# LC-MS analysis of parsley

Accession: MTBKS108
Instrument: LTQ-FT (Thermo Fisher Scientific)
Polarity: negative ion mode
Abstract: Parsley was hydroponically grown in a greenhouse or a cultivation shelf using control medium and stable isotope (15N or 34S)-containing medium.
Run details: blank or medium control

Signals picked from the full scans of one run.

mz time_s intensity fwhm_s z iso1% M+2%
454.2747 6225 1.6e4 18 - - -
380.3174 6225 3.6e3 13 - - -
651.3016 6225 2.8e3 212 - - -
742.5073 6228 7.0e3 176 - - -
752.5728 6228 4.0e3 124 - - -
265.1480 6236 4.6e4 16 - - -
673.4217 6236 6.1e3 53 1 36 -
565.3426 6236 5.1e3 214 - - -
753.5659 6236 3.6e3 152 - - -
574.3219 6236 2.9e3 53 - - -
614.1492 6238 4.6e3 16 - - -
743.5096 6238 4.0e3 173 - - -
446.2427 6241 4.2e3 11 - - -
907.7308 6244 6.9e3 50 - - -
454.2748 6244 6.4e3 53 - - -
442.2666 6244 2.8e3 29 - - -
522.3661 6246 6.0e3 160 - - -
681.5430 6246 4.3e3 137 - - -
614.1684 6249 4.6e3 18 - - -
690.9387 6249 4.2e3 18 - - -
552.7534 6249 3.7e3 18 - - -
789.6424 6249 2.6e3 16 - - -
265.1480 6251 5.9e4 37 1 10 3
381.2601 6251 5.2e3 113 - - -
446.2430 6254 3.9e3 32 - - -
908.7340 6257 4.4e3 45 - - -
707.5794 6257 2.7e3 39 - - -
552.7192 6257 2.6e3 18 - - -
544.2807 6259 8.4e3 131 - - -
468.2824 6262 5.1e3 137 - - -
442.2660 6262 2.8e3 13 - - -
425.2403 6265 3.1e3 82 1 29 -
681.5540 6267 6.0e3 142 - - -
569.3658 6267 3.4e3 165 - - -
552.7332 6267 3.1e3 13 - - -
600.3434 6270 1.4e4 142 1 21 12
496.3507 6275 5.7e3 40 - - -
778.5887 6275 3.0e3 80 - - -
440.2875 6281 4.9e3 61 - - -
614.1258 6281 3.5e3 8 - - -
